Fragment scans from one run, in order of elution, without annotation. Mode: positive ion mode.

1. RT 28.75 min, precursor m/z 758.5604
183.9928:1.00
281.0014:0.24
282.0071:0.03
341.0424:0.04
342.2129:0.02
355.0660:0.02
392.2312:0.03
415.0930:0.04
429.1294:0.12
430.3015:0.04
503.1154:0.18
504.2916:0.05
540.3031:0.02
573.5756:0.02
617.5266:0.04
673.4160:0.03
698.8350:0.03
699.6351:0.06
722.7837:0.02
740.5422:0.11
741.4833:0.03
746.8647:0.02

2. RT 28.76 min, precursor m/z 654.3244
99.0251:0.05
184.0727:0.02
253.9673:0.01
255.0213:0.01
311.2887:0.02
329.0927:0.14
330.0963:0.11
352.9970:0.04
354.0007:0.02
369.1737:0.01
370.1832:0.02
382.3102:0.01
386.1585:0.02
409.0583:0.10
410.0617:0.10
485.0821:0.02
486.0920:0.05
541.1506:0.17
542.1532:0.58
597.2109:0.13
598.2147:1.00
637.2988:0.04

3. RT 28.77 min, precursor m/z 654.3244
329.1130:0.02
330.1304:0.02
370.1978:0.05
385.1922:0.01
386.2499:0.02
448.2350:0.03
541.1419:0.03
542.2484:0.08
569.3582:0.02
597.1889:0.15
598.2423:1.00
599.2189:0.03
636.4388:0.04
637.3488:0.48

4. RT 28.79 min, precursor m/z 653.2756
99.0252:0.01
184.0710:0.01
329.0930:0.09
369.1778:0.04
385.1549:0.05
409.0584:0.06
447.1634:0.02
485.0891:0.02
541.1500:0.35
597.2119:1.00
653.2737:0.78

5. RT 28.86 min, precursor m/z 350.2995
149.0110:0.11
194.9843:0.08
221.1038:0.09
244.1114:0.09
246.2431:0.13
247.2704:0.09
248.1483:0.17
264.9413:0.18
272.9352:0.08
278.2866:0.10
287.2957:0.07
290.2540:0.18
291.1607:0.11
293.1512:0.16
300.2838:0.08
305.2608:0.09
308.0222:0.17
314.1991:0.22
315.2030:0.21
318.3393:0.13
332.1741:1.00
333.2408:0.92

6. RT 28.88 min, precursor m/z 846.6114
464.5136:0.03
475.2018:0.03
478.1689:0.02
530.2518:0.02
564.3809:0.05
586.4698:0.02
605.6761:0.02
661.6619:1.00
663.6221:0.02
706.3748:0.02
710.5286:0.03
727.5143:0.02
741.9663:0.01
743.1838:0.01
759.5969:0.10
786.5186:0.03
787.6768:0.11
810.4597:0.02
814.8025:0.03
828.5880:0.23
829.7771:0.06
830.3997:0.01

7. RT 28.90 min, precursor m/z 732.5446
183.9923:1.00
394.2691:0.03
451.0493:0.03
496.4651:0.04
514.3214:0.03
547.5280:0.11
591.5341:0.03
612.2830:0.03
634.3722:0.03
645.4108:0.03
647.2428:0.08
652.6456:0.03
656.7914:0.03
673.4541:0.03
674.5394:0.04
676.3011:0.07
688.3176:0.06
697.4609:0.07
711.1157:0.03
714.5094:0.10
715.5685:0.14
716.3656:0.04

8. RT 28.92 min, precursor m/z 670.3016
183.9895:0.02
385.3373:0.01
414.1587:0.01
452.2658:0.02
483.5327:0.02
511.3789:0.01
558.2472:0.01
585.1233:0.03
596.2853:0.01
599.8098:0.02
608.0388:0.02
609.7499:0.04
612.1947:0.04
613.4313:0.03
614.2632:0.13
626.0930:0.03
634.7615:0.02
642.4467:0.02
651.5785:0.01
652.4102:0.10
653.2678:1.00
654.2769:0.01

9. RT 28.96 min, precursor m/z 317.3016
75.0756:0.25
93.1082:0.90
99.1202:0.02
125.0936:0.01
127.0908:0.03
135.1306:0.03
137.0553:0.04
139.1537:0.02
141.1162:0.05
191.1234:0.02
219.0760:0.02
222.9427:0.02
224.7711:0.02
232.0198:0.02
233.1405:0.03
247.1013:0.02
263.1059:0.01
275.0612:0.02
281.2280:0.04
285.8743:0.01
299.2290:1.00
300.1257:0.03

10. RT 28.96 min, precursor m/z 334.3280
93.0547:0.05
95.0844:0.18
103.8469:0.05
109.0999:0.30
114.1391:0.07
119.0835:0.09
121.0997:0.12
123.1151:0.26
128.9528:0.08
135.1149:0.08
137.1308:0.12
147.1136:0.07
149.1300:0.07
164.9188:0.11
165.0871:0.06
206.9711:0.07
220.7801:0.05
289.2902:0.07
299.2688:0.17
308.9474:0.06
317.2797:1.00
328.3423:0.06

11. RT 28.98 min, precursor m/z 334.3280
151.1203:0.06
171.1756:0.04
180.1121:0.04
201.1040:0.04
224.1646:0.04
236.2375:0.04
238.1489:0.04
250.1750:0.08
256.0505:0.04
261.2321:0.03
264.2748:0.13
270.2898:0.03
271.2867:0.05
274.1586:0.06
288.2580:0.06
292.3282:0.08
298.2667:0.07
299.3223:0.20
302.2108:0.04
306.2276:0.04
316.2628:0.24
317.2637:1.00

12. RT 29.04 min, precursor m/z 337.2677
106.9907:0.06
189.1396:0.05
206.9681:0.05
211.2169:0.07
223.2610:0.07
231.0982:0.04
235.1332:0.11
241.1512:0.04
249.1964:0.13
266.1012:0.07
268.2671:0.06
275.2808:0.05
277.2057:0.12
279.1999:0.19
294.1859:0.05
295.2501:0.25
301.1368:0.08
305.2004:0.05
319.2391:1.00
320.2075:0.11
322.2103:0.06
337.2635:0.60

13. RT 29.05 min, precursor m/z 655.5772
101.0210:0.07
109.0517:0.05
117.0685:0.15
133.0844:0.06
135.8706:0.05
193.0981:0.13
215.8446:0.04
223.1091:0.10
224.0620:0.04
283.2612:0.06
304.2631:0.05
308.2080:0.05
330.3238:0.05
331.3416:0.04
383.1374:0.04
411.0639:0.06
517.4092:0.05
543.1498:0.17
544.1490:0.48
599.2125:0.19
600.2131:1.00
608.7355:0.04

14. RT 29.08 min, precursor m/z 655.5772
221.1603:0.02
310.1565:0.02
339.2448:0.03
340.1265:0.03
371.3333:0.05
372.3064:0.03
388.1935:0.02
431.4112:0.03
432.2597:0.02
483.3139:0.04
516.4098:0.02
518.2751:0.02
536.3860:0.05
544.3594:0.06
571.3466:0.02
596.5917:0.03
599.1470:0.11
600.3019:1.00
601.4714:0.05
611.9410:0.02
638.4349:0.07
639.4871:0.26

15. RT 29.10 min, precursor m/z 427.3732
101.0586:0.53
111.0427:1.00
129.0530:0.74
147.0635:0.06
185.1158:0.04
225.8883:0.02
226.8791:0.02
253.8537:0.02
269.2076:0.05
335.3216:0.02

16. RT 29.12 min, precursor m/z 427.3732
110.9946:0.03
128.9862:0.13
141.1136:0.02
251.0908:0.01
269.1468:1.00
287.2029:0.23
311.3767:0.01
315.2411:0.02
339.3402:0.03
367.1627:0.01
409.2827:0.08
410.4233:0.03

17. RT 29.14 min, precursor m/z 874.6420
558.2507:0.03
590.1763:0.03
591.4407:0.02
592.3754:0.05
604.5154:0.02
636.3035:0.02
657.8191:0.05
689.7429:1.00
690.8420:0.02
754.4164:0.03
773.6313:0.03
776.9077:0.02
787.5048:0.22
789.4902:0.11
811.4093:0.02
814.5726:0.03
815.6918:0.03
816.7610:0.03
818.5623:0.03
845.3607:0.02
856.6157:0.12
857.6753:0.07

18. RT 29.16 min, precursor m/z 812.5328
184.0023:0.10
207.8941:0.96
356.1898:0.04
454.0401:0.05
496.2559:0.05
526.5067:0.04
528.4113:0.04
529.1155:0.04
605.5715:1.00
606.6670:0.04
627.5300:0.60
628.3013:0.06
629.5822:0.04
711.3208:0.06
714.6631:0.73
725.5884:0.82
749.0549:0.05
752.3301:0.11
753.6742:0.12
754.2795:0.04
767.9133:0.06
794.4829:0.28

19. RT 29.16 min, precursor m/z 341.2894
95.0843:0.01
114.9287:0.01
123.0658:0.01
123.1159:0.01
128.9522:0.01
201.0522:0.01
281.7371:0.01
324.9828:0.02
341.2884:1.00

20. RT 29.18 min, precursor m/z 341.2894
97.1305:0.05
102.1108:0.05
109.0316:0.07
127.1656:0.06
177.0721:0.05
181.1054:0.08
183.1896:0.08
191.2203:0.05
193.1566:0.18
209.0261:0.24
221.2756:0.05
228.1072:0.06
235.1142:0.08
245.1837:0.05
267.1497:0.33
281.2079:0.46
285.3502:0.08
297.0927:0.05
299.1635:0.25
309.2953:0.08
323.1682:1.00
324.1651:0.12

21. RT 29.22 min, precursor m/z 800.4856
184.1137:0.69
487.3653:0.15
492.1099:0.15
525.5396:0.12
532.5354:0.23
592.6069:0.14
593.6680:0.58
609.6304:0.17
615.6477:0.14
626.2224:0.12
665.6807:0.26
706.0623:0.13
715.4441:0.27
716.3514:0.13
727.6244:0.16
740.2921:0.21
741.8424:0.18
743.3875:0.13
757.5327:0.40
773.3234:0.13
782.5065:1.00
783.7964:0.24

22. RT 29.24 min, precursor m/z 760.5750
183.9774:1.00
219.0861:0.03
281.0067:0.05
282.0612:0.03
444.1030:0.03
468.2367:0.03
469.2892:0.06
503.0529:0.03
504.7921:0.07
524.3847:0.09
525.2875:0.13
575.6143:0.17
606.6807:0.06
619.6544:0.03
630.2688:0.04
631.3052:0.10
675.3993:0.03
687.3544:0.05
697.5615:0.04
716.5809:0.02
742.4877:0.05
743.3950:0.08

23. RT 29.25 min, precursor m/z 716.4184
95.0843:0.03
133.0843:0.09
135.0788:0.11
149.0932:0.05
151.0733:0.24
163.1091:0.04
163.1460:0.05
165.0883:0.03
179.1369:0.03
184.0708:1.00
191.1404:0.72
192.1437:0.07
207.1350:0.24
220.1749:0.03
232.1782:0.03
330.9565:0.05
401.2033:0.09
403.2640:0.03
489.2288:0.03
509.0749:0.03
510.0937:0.04
511.0794:0.07

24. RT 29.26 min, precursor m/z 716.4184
184.0479:0.10
191.1423:0.07
207.0823:0.51
401.2846:0.05
410.1763:1.00
452.2491:0.04
503.3100:0.08
508.3181:0.14
510.2078:0.07
511.2905:0.03
548.1594:0.42
575.6092:0.06
604.3130:0.28
631.3369:0.06
656.5664:0.07
657.3993:0.05
658.1729:0.04
659.2970:0.04
660.4326:0.33
698.4119:0.18
699.5317:0.25
716.4266:0.14

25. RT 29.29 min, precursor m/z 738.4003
135.0789:0.06
149.0943:0.04
163.1460:0.03
184.0709:0.02
191.1406:0.22
213.1221:0.73
340.1225:0.04
418.2669:0.01
530.2561:0.04
532.2717:0.03
548.2656:1.00
549.2688:0.01
738.4001:0.97

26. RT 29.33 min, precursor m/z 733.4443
183.9495:0.99
184.9507:0.06
418.2462:0.46
421.1356:0.03
447.2384:0.04
489.3113:0.04
490.2985:0.04
516.1136:0.04
549.5220:0.10
649.0366:0.07
661.3984:0.07
671.5597:0.06
674.2683:0.04
675.1379:0.03
676.4491:0.06
690.0752:0.07
698.3512:0.05
699.4240:0.41
715.8285:0.06
716.6492:0.31
717.4395:1.00
725.2184:0.09

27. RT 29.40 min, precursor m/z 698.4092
191.0768:0.03
295.1345:0.01
318.1964:0.01
325.2302:0.01
452.2611:0.16
508.2028:0.30
508.8976:0.02
586.2990:0.09
599.5082:0.02
600.5444:0.07
613.2197:0.01
634.8368:0.01
638.4451:0.02
640.6573:0.01
642.3431:1.00
654.0043:0.01
680.5339:0.02
681.4615:0.05
688.9074:0.01

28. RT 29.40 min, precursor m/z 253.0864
95.0844:0.12
98.9830:0.07
108.9253:0.61
109.0999:0.13
116.9666:0.47
123.1153:0.09
126.9352:0.12
132.9613:0.24
138.9909:0.07
150.9542:0.16
151.1463:0.05
168.9819:1.00
193.0003:0.15
195.0335:0.49
197.1167:0.05
211.0286:0.06
211.9095:0.07
229.9206:0.78
235.1470:0.05
235.1633:0.06
235.2024:0.09
239.9158:0.25

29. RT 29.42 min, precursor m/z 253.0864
59.0498:0.33
111.1414:0.02
123.1292:0.02
135.0949:0.03
137.1051:0.08
151.1239:0.04
153.1571:0.02
169.0767:0.08
175.0830:0.09
177.1250:0.07
179.1613:0.04
183.1342:0.03
193.0665:0.40
195.0244:1.00
197.1273:0.06
207.1403:0.08
209.2421:0.04
211.0061:0.78
212.0910:0.03
217.1714:0.17
235.1366:0.97
236.1294:0.04

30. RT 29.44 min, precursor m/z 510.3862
104.1059:1.00
124.9982:0.04
184.0709:0.19
510.3846:0.43

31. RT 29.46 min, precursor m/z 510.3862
184.2281:0.18
270.1073:0.06
338.3666:0.27
369.3340:0.22
408.4853:0.07
424.8543:0.09
433.3710:0.09
448.2553:0.10
449.3346:0.28
450.2553:0.14
451.1947:0.10
452.1785:0.22
452.9930:0.23
455.3363:0.27
467.0402:0.09
475.3638:0.13
480.3316:0.06
481.3693:0.10
488.9811:0.08
492.4135:1.00
493.3842:0.98
502.5142:0.06

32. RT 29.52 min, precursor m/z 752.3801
102.1267:0.08
135.0787:0.01
184.0711:0.07
191.1406:0.03
213.1221:0.11
361.2672:0.01
506.1837:0.04
532.1964:0.06
546.2501:0.01
562.2447:0.32
563.2474:0.03
569.4474:0.01
664.3273:0.01
680.2855:0.02
695.3066:0.02
696.3163:0.04
720.3895:0.08
722.3320:1.00
724.3843:0.03
737.3517:0.02
752.3779:0.63

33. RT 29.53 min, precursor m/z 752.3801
364.2217:0.04
392.2289:0.12
546.0836:0.03
562.3198:0.45
563.2646:0.05
651.4717:0.05
653.4847:0.05
692.4440:0.05
693.4912:0.06
694.4999:0.04
695.3961:0.05
696.2943:0.18
708.4478:0.03
709.4287:0.05
720.3698:0.19
722.3326:1.00
723.0922:0.04
724.3784:0.10
733.9191:0.05
734.5999:0.09
735.5107:0.10
737.3419:0.44

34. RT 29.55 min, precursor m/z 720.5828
183.9970:1.00
185.0082:0.03
193.0861:0.02
464.4848:0.02
465.2796:0.01
482.4390:0.02
535.5682:0.05
577.5668:0.03
579.7189:0.02
584.2263:0.01
605.6532:0.07
629.5216:0.01
658.2571:0.01
659.6058:0.03
662.0547:0.02
664.6099:0.02
665.4170:0.01
677.5040:0.02
685.3141:0.02
694.4207:0.01
702.3860:0.10
703.4808:0.10

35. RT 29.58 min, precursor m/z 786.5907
184.0266:1.00
295.1570:0.02
409.2146:0.02
449.1799:0.02
503.2378:0.02
504.2062:0.05
522.6096:0.03
558.2487:0.02
568.2268:0.02
601.6353:0.11
604.0388:0.02
696.4519:0.03
699.9338:0.03
701.4982:0.07
726.8119:0.04
727.6530:0.11
743.1317:0.03
759.4596:0.03
765.2090:0.04
768.5427:0.10
769.6219:0.04
777.3948:0.02

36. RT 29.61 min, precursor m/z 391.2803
91.0534:0.03
92.0564:0.03
149.0215:1.00
167.0322:0.07
264.7613:0.01
297.3301:0.06
298.3343:0.11
315.8169:0.01
361.2978:0.01
391.2850:0.03

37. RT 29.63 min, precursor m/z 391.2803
71.0524:0.07
113.0621:0.29
148.9750:0.79
166.9492:0.18
251.0166:0.07
261.0681:0.23
279.0605:1.00
298.3587:0.01
330.9919:0.01
333.2023:0.03
349.2209:0.01
355.2248:0.01
373.2986:0.10
374.4020:0.02

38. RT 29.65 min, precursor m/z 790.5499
184.1014:0.06
506.2207:0.02
551.3671:0.02
558.4465:0.03
573.1646:0.03
591.5418:0.04
605.6189:1.00
606.3369:0.02
620.7120:0.02
649.6783:0.02
656.2471:0.03
690.6249:0.03
692.5566:0.02
702.8375:0.03
731.7054:0.18
733.4760:0.02
746.4408:0.03
747.4143:0.07
763.6554:0.02
772.6360:0.24
773.5272:0.06
781.4363:0.04

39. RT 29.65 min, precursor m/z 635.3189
159.0785:0.06
163.1097:0.49
193.0388:0.04
213.1610:0.06
215.1402:0.17
219.1715:0.74
223.0488:0.13
241.1921:0.13
243.1715:0.05
271.2022:0.33
279.1109:0.32
297.1217:0.06
305.0302:0.04
335.1730:0.17
353.1835:0.03
361.0922:0.27
411.0701:0.06
417.1540:0.05
467.1322:0.62
523.1939:1.00
579.2559:0.44
635.3143:0.15

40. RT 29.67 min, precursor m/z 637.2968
147.1151:0.02
163.1094:0.01
184.0711:0.02
219.1720:0.02
220.1750:0.01
239.0442:0.02
295.1063:0.01
337.0195:0.08
353.1843:0.01
393.0817:0.18
449.1444:0.01
469.1070:0.04
524.1953:0.02
525.1716:0.39
581.2351:1.00
637.2966:0.27

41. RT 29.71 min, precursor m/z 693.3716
117.0895:0.01
124.9982:0.02
173.1515:0.03
184.0708:1.00
185.0743:0.11
296.9640:0.01
343.7873:0.01
505.3478:0.01
633.2998:0.05

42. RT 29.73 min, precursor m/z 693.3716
184.0854:1.00
185.1151:0.08
309.2349:0.07
328.9936:0.08
356.9625:0.14
369.2294:0.11
421.1720:0.08
437.1890:0.07
503.0132:0.07
505.4407:0.15
545.4656:0.08
578.6093:0.14
608.2618:0.15
633.3638:0.63
634.3401:0.08
657.1713:0.07
661.3454:0.10
666.9775:0.08
674.7900:0.10
675.5765:0.33
676.5550:0.10
684.7827:0.08

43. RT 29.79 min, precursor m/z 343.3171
93.1220:0.34
97.0958:0.38
111.0791:0.49
119.0039:0.24
125.0882:0.25
139.1281:0.22
141.1742:0.08
167.1588:0.17
169.0695:0.08
181.2258:0.20
195.1739:0.10
217.0055:0.08
231.0923:0.44
240.2345:0.16
243.1226:0.23
251.1951:0.32
269.1986:0.28
283.0930:0.09
301.2190:0.08
307.3253:0.09
325.2834:1.00
326.1744:0.20

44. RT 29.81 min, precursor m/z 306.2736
71.0284:0.07
123.0955:0.10
145.1186:0.15
151.0988:0.10
179.2088:0.11
208.1004:0.08
225.0194:0.17
232.2185:0.16
243.0897:0.12
246.1541:0.28
248.0830:0.08
249.9628:0.14
261.7964:0.16
263.2023:0.17
264.1087:0.24
264.9478:0.24
267.7912:0.15
270.2722:0.14
278.7726:0.33
288.1778:1.00
289.1107:0.44

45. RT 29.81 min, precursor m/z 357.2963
95.0840:0.03
100.1093:0.02
109.0996:0.03
115.0376:0.71
133.0479:0.03
136.8564:0.02
209.9094:0.02
227.9225:0.19
237.9175:0.06
265.9367:0.03
267.9645:0.33
268.9996:0.02
276.8148:0.03
286.8063:0.04
287.0043:0.08
298.8440:0.04
304.0049:0.02
316.8543:1.00
317.8565:0.05
326.8494:0.29
340.3536:0.07

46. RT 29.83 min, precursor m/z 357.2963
113.1177:0.08
114.9941:0.25
132.9271:0.23
135.0573:0.01
185.0427:0.01
209.0419:0.02
227.1035:0.15
245.1151:1.00
250.2625:0.02
255.1725:0.01
269.1035:0.05
294.1603:0.01
297.0937:0.04
299.0410:0.02
311.2721:0.01
313.0607:0.04
315.7374:0.02
323.3780:0.01
329.2347:0.04
339.2256:0.23
340.2794:0.07
348.6590:0.02

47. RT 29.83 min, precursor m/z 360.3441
91.0533:0.34
119.0841:1.00
229.9212:0.06
240.2653:0.21
268.2964:0.77
269.9624:0.22
271.9605:0.08
319.8546:0.08
320.8504:0.88
330.8466:0.29

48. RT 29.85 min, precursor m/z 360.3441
115.1533:0.01
119.1570:0.02
185.0986:0.01
190.1109:0.01
220.2709:0.02
242.2261:0.04
244.9142:0.02
248.3131:0.03
261.1951:0.01
263.1061:0.02
300.2176:0.03
301.9474:0.01
307.2129:0.02
311.3731:0.01
314.3552:0.01
316.0209:0.02
318.3568:0.01
324.3143:0.01
325.0849:0.02
328.1871:0.02
342.2386:0.17
343.3677:1.00

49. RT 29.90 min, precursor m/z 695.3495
184.0210:0.21
204.0492:0.09
436.2028:0.10
438.3262:0.09
495.2763:0.09
506.4557:0.13
547.6421:0.09
575.5658:0.11
597.5347:0.12
607.2250:0.13
610.2137:0.20
611.0477:0.09
619.1056:0.15
632.4711:0.17
635.3069:0.30
636.9748:0.17
643.1533:0.09
659.3775:0.09
676.5427:0.22
677.5422:1.00
678.4708:0.24
693.7599:0.13

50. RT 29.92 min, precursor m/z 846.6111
184.1682:0.01
552.6174:0.01
562.2745:0.03
564.3242:0.02
566.3339:0.01
605.5368:0.02
661.5902:1.00
662.2637:0.04
663.0977:0.02
748.9760:0.04
759.6401:0.07
761.4486:0.02
770.5133:0.03
786.5355:0.01
787.6082:0.04
790.7292:0.01
802.3892:0.01
810.4919:0.02
828.6598:0.10
829.7122:0.03
831.5287:0.02
837.3793:0.01

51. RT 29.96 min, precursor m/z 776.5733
184.1035:0.29
392.3097:0.05
504.2523:0.04
524.3301:0.05
539.4963:0.06
558.7035:0.05
570.3738:0.07
591.6658:1.00
593.6432:0.08
678.4724:0.12
689.5972:0.05
691.3206:0.09
698.2877:0.06
717.2406:0.13
718.0753:0.08
720.6097:0.06
733.8064:0.13
735.3096:0.05
749.5602:0.05
758.4969:0.17
759.6067:0.22
767.4490:0.04

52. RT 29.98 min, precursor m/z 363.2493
99.0824:0.23
148.9414:0.19
193.1071:0.01
195.1478:0.04
217.0503:0.02
233.2665:0.01
243.1499:0.02
247.0424:1.00
265.1326:0.17
278.9392:0.02
287.3108:0.02
289.0020:0.02
300.2100:0.02
302.3544:0.01
303.2501:0.04
305.2798:0.02
306.1090:0.02
307.2705:0.04
313.1507:0.02
327.2482:0.03
345.2253:0.17
346.1587:0.02

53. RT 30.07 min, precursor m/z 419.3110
85.0919:0.09
127.0365:0.44
149.0232:0.12
167.1107:0.06
193.1469:0.05
197.2213:0.04
221.2261:0.10
265.2471:0.04
275.1889:1.00
279.2021:0.04
293.0915:0.77
297.3000:0.15
323.3247:0.05
326.9425:0.04
333.9964:0.04
334.9959:0.04
359.3638:0.06
363.2964:0.07
377.1508:0.04
401.2921:0.26
402.2400:0.15
410.7657:0.05

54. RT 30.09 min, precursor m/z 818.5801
183.9136:0.06
482.3550:0.13
526.5440:0.04
536.4338:0.05
577.5414:0.04
619.7516:0.06
633.7252:1.00
638.3835:0.05
677.4784:0.05
683.1074:0.06
720.6080:0.06
731.5934:0.12
733.6069:0.13
744.3296:0.04
757.6989:0.05
758.6742:0.06
759.6660:0.13
761.4446:0.07
774.1162:0.06
782.6385:0.09
784.5439:0.06
800.6820:0.45

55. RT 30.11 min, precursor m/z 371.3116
101.0655:0.02
111.0021:0.02
128.9329:0.21
146.9868:0.20
194.9320:0.08
195.9431:0.01
203.1014:0.01
241.0817:0.31
253.0458:0.01
259.1298:1.00
268.1687:0.02
268.9205:0.03
271.1807:0.02
295.0125:0.05
311.0915:0.08
312.1650:0.02
313.1317:0.01
328.9793:0.37
330.0626:0.02
353.1060:0.24
354.3088:0.09
355.0360:0.28

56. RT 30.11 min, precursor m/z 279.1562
95.0844:0.16
109.0997:0.15
121.0995:0.11
123.0780:0.09
123.1153:0.10
134.1327:0.07
135.1143:0.14
137.1290:0.09
149.0216:1.00
173.2182:0.07
201.0450:0.12
243.2067:0.09
261.2186:0.21
261.2544:0.19

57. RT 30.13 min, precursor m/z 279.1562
113.0487:0.02
141.0955:0.05
144.9177:0.03
149.0730:0.25
153.0380:0.01
167.0020:0.22
175.1150:0.02
179.0527:0.03
195.2251:0.08
203.1792:0.05
204.0920:0.02
205.0470:1.00
209.0872:0.02
212.2524:0.03
219.1125:0.19
233.0457:0.07
235.2072:0.03
237.0242:0.06
243.2667:0.24
251.1559:0.02
261.1615:0.81
262.2645:0.06

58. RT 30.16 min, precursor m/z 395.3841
95.0845:0.47
97.1001:0.54
107.0841:0.06
109.0999:1.00
111.1156:0.54
121.0998:0.06
123.1154:0.75
125.1310:0.24
127.1102:0.17
135.1152:0.09
137.1308:0.48
139.1462:0.05
149.1305:0.20
151.1461:0.57
163.1462:0.07
165.1616:0.23
177.1612:0.09
179.1767:0.09
191.1770:0.20
193.1922:0.09
233.2234:0.07
395.3792:0.10

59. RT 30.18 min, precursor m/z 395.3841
95.1261:0.23
109.1393:0.30
111.1334:0.30
123.0709:0.46
125.1293:0.33
137.1695:0.44
149.0976:0.16
151.1204:0.64
165.0591:0.56
179.1918:0.28
191.2032:0.27
193.1872:0.52
207.1639:0.12
221.2762:0.15
233.2262:0.43
235.2281:0.30
275.2433:0.12
335.2966:0.17
351.3990:0.14
359.3045:0.68
377.3522:1.00
378.2727:0.17

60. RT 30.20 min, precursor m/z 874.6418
503.4133:0.02
533.3411:0.02
590.3590:0.03
591.4056:0.02
622.4093:0.02
644.5174:0.03
653.4572:0.02
668.9435:0.02
672.5264:0.02
689.6187:1.00
690.2828:0.03
754.7614:0.03
758.5275:0.02
776.5631:0.02
787.5732:0.30
788.4653:0.04
789.3602:0.03
815.4061:0.08
818.7468:0.04
855.9509:0.02
856.6572:0.11
857.7889:0.03

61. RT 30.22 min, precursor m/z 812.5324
184.0031:0.05
207.9119:0.81
227.1939:0.04
528.1628:0.06
548.3628:0.03
594.3159:0.02
605.5695:0.89
627.5864:0.42
645.6813:0.05
648.2269:0.02
714.6349:0.39
725.5634:1.00
726.9429:0.08
727.8997:0.04
730.4635:0.03
751.3762:0.04
752.5276:0.07
753.5991:0.19
768.2499:0.05
777.7847:0.02
794.4200:0.11
795.3827:0.04

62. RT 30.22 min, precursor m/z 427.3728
101.0586:0.75
106.8942:0.03
109.1007:0.03
111.0428:1.00
120.8433:0.02
122.9206:0.02
129.0531:0.42
147.0629:0.05
148.0615:0.02
187.1757:0.02
203.1631:0.03
258.9172:0.02
295.1429:0.03
324.3283:0.04
336.7014:0.03
346.2342:0.02
363.2838:0.10

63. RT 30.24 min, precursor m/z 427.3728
111.0064:0.03
129.0195:0.09
141.0611:0.03
269.1223:1.00
287.1802:0.25
315.2670:0.01
367.1980:0.04
371.3331:0.01
409.2766:0.06
410.2228:0.03

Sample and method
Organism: Homo sapiens
Acquired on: LTQ Orbitrap Velos
Treatment: mock infection
Extract: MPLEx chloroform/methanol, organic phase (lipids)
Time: 48 h
Method: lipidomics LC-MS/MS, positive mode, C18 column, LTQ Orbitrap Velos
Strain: Calu-3
Material: cultured lung cells, lipid extract
Data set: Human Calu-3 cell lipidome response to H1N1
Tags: omics, lipidomics, H7N9
